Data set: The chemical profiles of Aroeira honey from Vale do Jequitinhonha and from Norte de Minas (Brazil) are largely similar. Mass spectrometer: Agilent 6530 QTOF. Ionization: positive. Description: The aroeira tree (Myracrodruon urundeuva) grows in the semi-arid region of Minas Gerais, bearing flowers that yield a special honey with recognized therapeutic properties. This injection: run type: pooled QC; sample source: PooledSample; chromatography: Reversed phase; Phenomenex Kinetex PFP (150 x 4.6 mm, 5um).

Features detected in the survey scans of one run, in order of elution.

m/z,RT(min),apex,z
234.874,2.13,1.3e3,-
216.863,2.13,1.2e3,-
218.930,2.14,2.0e3,-
116.931,2.14,1.6e3,-
138.964,2.15,3.5e3,-
175.920,2.15,1.5e3,-
140.956,2.16,2.8e3,-
234.149,2.16,2.4e3,-
152.903,2.16,2.4e3,-
128.953,2.16,1.8e3,-
193.930,2.16,1.1e3,-
382.149,2.17,1.6e3,-
110.975,2.17,1.1e3,-
445.797,2.18,1.6e3,-
154.976,2.19,1.3e3,-
203.053,2.20,1.2e3,-
274.140,2.20,2.8e3,-
251.163,2.20,1.4e3,-
130.008,2.20,1.3e3,-
431.241,2.21,1.5e3,-
565.349,2.21,1.3e3,-
320.871,2.23,1.5e3,-
369.278,2.23,1.2e3,1
264.845,2.24,4.4e3,-
266.842,2.24,3.2e3,-
190.913,2.24,2.4e3,-
276.871,2.24,1.8e3,-
124.923,2.25,3.8e3,-
336.843,2.25,3.3e3,-
282.817,2.25,3.2e3,-
526.757,2.25,1.8e3,-
532.706,2.25,1.2e3,-
542.732,2.25,1.2e3,-
116.891,2.25,1.2e3,-
516.731,2.25,1.1e3,-
338.845,2.25,1.1e3,-
280.819,2.26,4.0e3,-
409.272,2.26,2.7e3,-
214.849,2.26,2.0e3,-
326.814,2.26,1.1e3,-
106.065,2.27,3.7e3,-
457.272,2.27,1.7e3,-
430.244,2.28,3.6e3,-
126.054,2.28,1.3e3,-
202.069,2.29,2.1e3,-
246.095,2.30,3.1e3,-
356.085,2.30,2.2e3,-
122.097,2.30,2.0e3,-
176.092,2.31,4.2e3,-
224.112,2.31,3.9e3,-
120.953,2.31,2.3e3,-
175.119,2.31,2.1e3,-
277.108,2.31,1.3e3,-
204.087,2.31,1.1e3,-
156.076,2.31,4.0e3,-
170.083,2.31,1.9e3,-
236.113,2.31,1.8e3,-
158.082,2.31,1.4e3,-
133.927,2.31,1.2e3,-
100.932,2.31,1.2e3,-
289.107,2.31,1.1e3,-
256.130,2.32,4.1e3,-
312.129,2.32,3.5e3,1
190.099,2.32,3.2e3,-
240.942,2.32,2.4e3,-
138.964,2.32,2.0e3,-
386.164,2.32,1.7e3,-
134.894,2.32,1.3e3,-
166.959,2.32,1.2e3,-
349.161,2.32,1.1e3,-
122.969,2.32,1.1e3,-
152.071,2.33,2.1e3,-
152.903,2.33,1.7e3,-
128.950,2.33,1.7e3,-
189.159,2.33,1.7e3,-
391.286,2.33,1.3e3,-
125.035,2.33,1.3e3,-
148.096,2.33,1.3e3,-
481.189,2.33,1.2e3,-
100.957,2.33,1.2e3,-
110.955,2.33,1.1e3,-
118.086,2.34,2.1e3,-
131.929,2.34,2.0e3,-
244.941,2.34,1.9e3,-
272.118,2.34,1.4e3,-
141.002,2.34,1.4e3,-
193.929,2.34,1.3e3,-
393.296,2.34,1.2e3,-
382.146,2.34,1.1e3,-
122.965,2.34,1.1e3,-
248.112,2.35,2.3e3,-
104.009,2.35,1.7e3,-
236.110,2.35,1.5e3,-
251.035,2.36,3.6e3,-
413.266,2.36,2.6e3,-
231.100,2.36,2.0e3,-
404.096,2.36,1.8e3,-
390.187,2.36,1.1e3,-
247.130,2.36,4.6e3,-
301.017,2.36,4.1e3,-
169.008,2.36,3.0e3,-
229.118,2.36,2.8e3,-
280.996,2.36,2.8e3,-
132.102,2.36,2.3e3,-
231.096,2.36,1.9e3,-
303.010,2.36,1.4e3,-
452.119,2.36,1.2e3,-
526.175,2.36,1.2e3,-
181.068,2.36,1.1e3,-
150.112,2.37,3.2e3,-
415.054,2.37,3.2e3,-
332.968,2.37,2.7e3,-
405.097,2.37,2.2e3,-
368.154,2.37,2.1e3,-
130.992,2.37,2.1e3,-
351.210,2.37,1.6e3,-
388.119,2.37,1.4e3,-
144.982,2.37,1.3e3,-
275.995,2.37,1.2e3,-
180.976,2.37,1.2e3,-
356.157,2.37,1.1e3,-
481.080,2.37,1.1e3,-
497.057,2.38,4.8e3,-
244.117,2.38,4.5e3,-
234.990,2.38,4.1e3,-
338.145,2.38,4.0e3,-
451.030,2.38,4.0e3,-
190.103,2.38,3.9e3,-
279.040,2.38,3.8e3,-
272.963,2.38,3.1e3,-
348.129,2.38,3.0e3,-
508.165,2.38,2.9e3,-
437.056,2.38,2.7e3,-
274.093,2.38,2.5e3,-
218.103,2.38,2.3e3,-
398.164,2.38,2.0e3,-
111.055,2.38,1.9e3,-
124.086,2.38,1.9e3,-
412.179,2.38,1.9e3,-
254.994,2.38,1.8e3,-
453.028,2.38,1.8e3,-
189.016,2.38,1.8e3,-
205.080,2.38,1.7e3,-
360.174,2.38,1.6e3,-
340.113,2.38,1.6e3,-
254.115,2.38,1.4e3,-
923.011,2.38,1.3e3,-
445.794,2.38,1.1e3,-
325.071,2.39,4.6e3,-
428.178,2.39,4.5e3,1
220.116,2.39,4.3e3,-
174.076,2.39,3.7e3,-
363.176,2.39,3.6e3,-
124.991,2.39,3.0e3,-
126.947,2.39,2.6e3,-
110.013,2.39,2.3e3,-
320.137,2.39,2.3e3,-
314.135,2.39,2.2e3,-
252.140,2.39,2.2e3,-
201.044,2.39,2.2e3,-
470.186,2.39,2.1e3,-
277.051,2.39,1.9e3,-
101.007,2.39,1.7e3,-
140.023,2.39,1.7e3,-
212.924,2.39,1.6e3,-
202.041,2.39,1.6e3,-
126.970,2.39,1.4e3,-
114.091,2.39,1.3e3,-
349.126,2.39,1.2e3,-
453.171,2.39,1.1e3,-
330.117,2.39,1.1e3,-
394.172,2.39,1.1e3,-
426.162,2.39,1.1e3,-
216.980,2.40,4.8e3,-
186.969,2.40,4.8e3,-
307.061,2.40,4.2e3,-
414.160,2.40,3.8e3,-
229.030,2.40,3.6e3,-
202.107,2.40,3.2e3,-
397.072,2.40,2.9e3,-
220.082,2.40,2.9e3,-
290.080,2.40,2.8e3,-
126.950,2.40,2.7e3,-
259.040,2.40,2.7e3,-
387.041,2.40,2.6e3,-
458.186,2.40,2.5e3,-
114.055,2.40,2.3e3,-
152.024,2.40,2.2e3,-
488.197,2.40,2.1e3,-
285.008,2.40,2.1e3,-
185.030,2.40,2.0e3,-
316.100,2.40,1.9e3,-
396.150,2.40,1.8e3,-
449.003,2.40,1.5e3,-
462.172,2.40,1.4e3,-
236.990,2.40,1.3e3,-
350.143,2.40,1.2e3,-
171.024,2.40,1.2e3,-
219.048,2.41,4.2e3,-
263.072,2.41,4.1e3,-
191.540,2.41,3.5e3,-
202.072,2.41,2.0e3,-
349.070,2.41,1.8e3,-
495.021,2.41,1.7e3,-
481.203,2.41,1.6e3,-
245.056,2.41,1.5e3,-
821.163,2.41,1.5e3,-
112.040,2.41,1.4e3,-
113.002,2.41,1.4e3,-
126.022,2.41,1.4e3,-
387.092,2.41,1.3e3,-
410.163,2.41,1.2e3,-
452.126,2.42,4.8e3,-
729.156,2.42,4.4e3,-
321.050,2.42,4.1e3,-
704.213,2.42,3.6e3,2
547.144,2.42,3.6e3,-
337.023,2.42,3.4e3,-
261.028,2.42,2.9e3,-
355.110,2.42,2.8e3,-
567.104,2.42,2.6e3,-
268.104,2.42,2.3e3,-
606.189,2.42,2.2e3,-
372.099,2.42,2.0e3,-
622.173,2.42,2.0e3,-
133.061,2.42,1.8e3,-
516.161,2.42,1.8e3,-
532.142,2.42,1.8e3,-
172.060,2.42,1.4e3,-
258.097,2.42,1.1e3,-
295.115,2.42,4.3e3,-
161.029,2.42,3.7e3,-
695.208,2.42,3.3e3,-
277.000,2.42,3.2e3,-
132.066,2.42,2.8e3,-
549.095,2.42,1.7e3,-
435.637,2.42,1.7e3,-
270.065,2.43,3.7e3,-
938.789,2.43,1.2e3,-
294.119,2.44,4.2e3,-
201.050,2.44,3.2e3,-
487.170,2.44,2.6e3,-
221.033,2.44,1.6e3,-
811.271,2.44,1.5e3,-
112.076,2.45,2.0e3,-
140.985,2.45,1.2e3,-
529.163,2.46,4.7e3,-
312.130,2.46,2.6e3,-
192.046,2.46,2.4e3,-
345.059,2.46,1.5e3,-
176.092,2.47,4.3e3,-
524.651,2.47,3.9e3,-
282.075,2.47,3.3e3,-
263.061,2.47,3.1e3,-
182.997,2.47,2.8e3,-
101.024,2.47,2.8e3,-
147.076,2.47,2.6e3,-
444.127,2.47,2.5e3,-
146.022,2.47,2.3e3,-
365.061,2.47,2.3e3,-
130.087,2.47,2.1e3,-
344.088,2.47,2.1e3,-
767.226,2.47,2.0e3,-
152.986,2.47,2.0e3,-
102.092,2.47,1.9e3,-
198.970,2.47,1.8e3,-
213.077,2.47,1.5e3,-
238.073,2.47,1.4e3,-
245.115,2.47,1.4e3,-
259.085,2.47,4.6e3,-
163.040,2.47,4.5e3,-
180.087,2.47,4.0e3,-
311.073,2.47,3.7e3,-
515.145,2.47,3.6e3,2
137.022,2.47,3.2e3,-
256.082,2.47,3.2e3,-
264.077,2.47,2.7e3,-
133.063,2.47,2.4e3,-
434.620,2.47,2.1e3,-
103.039,2.47,2.0e3,-
425.115,2.47,2.0e3,-
167.031,2.47,1.9e3,-
469.169,2.47,1.8e3,-
113.070,2.47,1.8e3,-
159.077,2.47,1.1e3,-
198.097,2.47,1.1e3,-
247.082,2.48,4.7e3,-
189.055,2.48,4.2e3,-
605.176,2.48,4.1e3,-
195.066,2.48,4.0e3,-
183.064,2.48,2.7e3,-
405.139,2.48,2.2e3,-
345.102,2.48,1.8e3,-
703.205,2.48,1.7e3,-
455.117,2.48,1.7e3,-
307.011,2.48,1.6e3,-
902.284,2.48,1.5e3,-
280.053,2.48,1.4e3,-
450.163,2.48,1.2e3,-
577.107,2.48,1.2e3,-
759.240,2.48,1.2e3,-
506.139,2.48,1.1e3,-
168.069,2.48,1.1e3,-
107.050,2.49,4.8e3,-
567.192,2.49,4.7e3,-
403.124,2.49,4.7e3,-
153.055,2.49,4.0e3,-
119.050,2.49,4.0e3,-
155.030,2.49,3.9e3,-
208.063,2.49,2.7e3,-
311.076,2.49,2.2e3,-
141.056,2.49,2.2e3,-
361.085,2.49,2.2e3,-
131.049,2.49,2.0e3,-
630.224,2.49,1.9e3,-
919.290,2.49,1.8e3,1
891.301,2.49,1.7e3,-
523.146,2.49,1.6e3,-
261.099,2.49,1.6e3,-
157.050,2.49,1.5e3,-
677.194,2.49,1.4e3,-
179.036,2.49,1.4e3,-
120.064,2.49,1.4e3,-
384.086,2.49,1.2e3,-
137.060,2.50,4.8e3,-
379.104,2.50,4.8e3,1
729.245,2.50,3.7e3,1
113.023,2.50,3.4e3,-
121.029,2.50,3.2e3,-
369.118,2.50,3.1e3,-
565.176,2.50,2.9e3,-
179.071,2.50,2.8e3,-
351.108,2.50,2.8e3,-
613.197,2.50,2.6e3,-
649.219,2.50,2.5e3,-
217.051,2.50,1.9e3,-
105.070,2.50,1.9e3,-
125.059,2.50,1.8e3,-
175.039,2.50,1.6e3,-
213.082,2.50,1.6e3,-
187.060,2.50,1.5e3,-
631.217,2.50,1.1e3,-
479.047,2.50,1.1e3,-
273.153,2.50,1.1e3,-
559.165,2.51,4.6e3,1
161.062,2.51,4.4e3,-
541.152,2.51,4.3e3,-
282.117,2.51,4.1e3,-
901.281,2.51,3.4e3,-
255.096,2.51,2.8e3,-
243.087,2.51,2.7e3,-
117.055,2.51,2.5e3,-
173.045,2.51,2.0e3,-
421.133,2.51,2.0e3,-
208.065,2.51,1.9e3,-
326.118,2.51,1.8e3,-
143.034,2.51,1.7e3,-
1063.334,2.51,1.7e3,-
226.081,2.51,1.5e3,-
218.101,2.51,1.2e3,-
129.053,2.52,2.6e3,-
721.218,2.52,1.8e3,-
636.184,2.52,1.7e3,-
218.104,2.52,1.4e3,-
617.171,2.52,1.1e3,-
144.066,2.53,4.7e3,-
276.109,2.53,4.5e3,-
296.134,2.53,2.5e3,-
797.232,2.53,2.1e3,-
186.077,2.53,2.0e3,-
274.111,2.53,2.8e3,-
102.081,2.53,1.9e3,-
492.141,2.53,1.2e3,-
1643.521,2.53,1.1e3,-
230.102,2.53,1.1e3,-
666.245,2.54,3.9e3,1
653.190,2.54,2.0e3,-
100.077,2.54,2.0e3,-
1319.410,2.54,1.9e3,1
144.102,2.54,1.3e3,-
453.167,2.54,1.3e3,-
828.300,2.54,1.2e3,-
1157.358,2.55,3.9e3,1
158.118,2.55,2.7e3,-
280.140,2.55,1.7e3,-
849.238,2.55,1.7e3,-
163.115,2.55,1.5e3,-
1172.355,2.55,1.3e3,2
320.141,2.55,1.3e3,-
234.138,2.55,1.3e3,-
374.166,2.56,4.7e3,-
370.084,2.56,4.6e3,1
204.087,2.56,4.2e3,-
166.057,2.56,2.2e3,-
310.129,2.56,2.0e3,-
203.149,2.56,1.2e3,-
302.133,2.56,1.1e3,-
686.203,2.57,3.7e3,2
166.055,2.57,2.9e3,-
338.155,2.57,2.0e3,-
